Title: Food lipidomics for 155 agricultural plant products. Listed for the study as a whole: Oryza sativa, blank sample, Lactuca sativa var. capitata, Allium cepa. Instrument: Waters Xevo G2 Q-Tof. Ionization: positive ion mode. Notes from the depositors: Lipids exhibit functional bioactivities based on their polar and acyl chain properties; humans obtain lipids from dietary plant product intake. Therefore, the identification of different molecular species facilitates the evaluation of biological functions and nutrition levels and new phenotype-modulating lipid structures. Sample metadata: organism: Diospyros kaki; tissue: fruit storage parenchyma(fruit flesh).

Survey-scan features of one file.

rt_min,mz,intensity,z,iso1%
6.41,758.574,2.3e2,-,-
6.42,793.613,4.0e2,-,-
6.42,450.361,2.5e2,-,-
6.42,838.628,4.1e2,-,-
6.42,835.257,4.0e2,-,-
6.42,820.643,3.4e2,-,-
6.42,853.656,2.6e2,-,-
6.42,669.623,2.3e2,-,-
6.43,694.671,4.9e2,-,-
6.43,826.684,4.0e2,-,-
6.43,851.678,2.7e2,-,-
6.43,714.513,2.6e2,-,-
6.43,832.197,2.5e2,-,-
6.43,156.138,2.4e2,-,-
6.44,794.613,7.2e2,-,-
6.44,279.155,5.8e2,-,-
6.44,129.104,4.6e2,-,-
6.44,846.726,3.4e2,-,-
6.44,827.706,3.0e2,-,-
6.44,822.640,2.5e2,-,-
6.44,142.121,2.4e2,-,-
6.44,125.110,5.2e2,-,-
6.44,847.696,3.5e2,-,-
6.44,777.610,2.9e2,-,-
6.44,1051.832,3.1e2,-,-
6.45,820.627,2.6e2,-,-
6.45,796.630,7.6e2,-,-
6.45,874.527,3.5e2,-,-
6.45,694.643,2.7e2,-,-
6.46,392.291,6.4e2,-,-
6.46,753.347,6.1e2,1,45
6.46,648.472,3.3e2,-,-
6.46,755.356,7.0e2,-,-
6.46,1050.822,4.9e2,-,-
6.46,183.149,4.3e2,-,-
6.46,171.132,2.7e2,-,-
6.46,1007.778,2.4e2,-,-
6.47,1011.736,3.5e2,-,-
6.47,111.089,3.0e2,-,-
6.47,838.660,2.9e2,-,-
6.47,797.635,2.3e2,-,-
6.47,756.343,4.0e2,-,-
6.47,128.111,3.7e2,-,-
6.47,125.099,2.5e2,-,-
6.47,797.650,2.4e2,-,-
6.47,875.533,7.6e2,-,-
6.47,826.702,6.7e2,-,-
6.47,839.618,5.9e2,-,-
6.47,125.110,2.8e2,-,-
6.47,812.697,2.4e2,-,-
6.47,854.695,2.3e2,-,-
6.48,1051.819,5.0e2,-,-
6.48,167.036,4.6e2,-,-
6.48,156.113,4.3e2,-,-
6.48,784.671,6.7e2,-,-
6.48,822.657,4.8e2,-,-
6.48,760.583,3.2e2,-,-
6.48,219.175,3.0e2,-,-
6.49,820.628,4.2e2,-,-
6.49,648.457,2.8e2,-,-
6.49,789.606,4.6e2,-,-
6.49,114.093,4.0e2,-,-
6.49,827.715,2.5e2,-,-
6.50,690.500,2.8e2,-,-
6.50,796.645,6.0e2,-,-
6.50,786.604,4.3e2,-,-
6.50,128.105,3.8e2,-,-
6.51,156.135,6.4e2,-,-
6.51,1006.787,4.3e2,-,-
6.51,183.150,3.5e2,-,-
6.51,794.635,7.3e2,-,-
6.51,552.429,7.2e2,-,-
6.51,785.652,4.7e2,-,-
6.51,777.598,3.3e2,-,-
6.51,756.566,2.5e2,-,-
6.51,199.165,3.1e2,-,-
6.52,151.124,4.8e2,-,-
6.52,826.687,4.4e2,1,36
6.52,820.647,3.8e2,-,-
6.52,1050.837,3.1e2,-,-
6.52,158.153,3.1e2,-,-
6.52,181.120,2.6e2,-,-
6.52,858.680,2.6e2,-,-
6.52,155.117,2.5e2,-,-
6.52,772.280,7.3e2,-,-
6.52,149.935,5.5e2,-,-
6.52,803.625,2.8e2,-,-
6.53,796.613,5.4e2,-,-
6.53,251.185,2.9e2,-,-
6.53,219.172,2.6e2,-,-
6.53,139.127,3.9e2,-,-
6.53,125.108,3.0e2,-,-
6.54,190.957,6.4e2,-,-
6.54,876.522,4.7e2,-,-
6.54,142.123,2.9e2,-,-
6.54,773.274,4.7e2,-,-
6.54,450.357,3.6e2,-,-
6.54,823.654,2.8e2,-,-
6.55,825.687,7.2e2,-,-
6.55,171.150,4.3e2,-,-
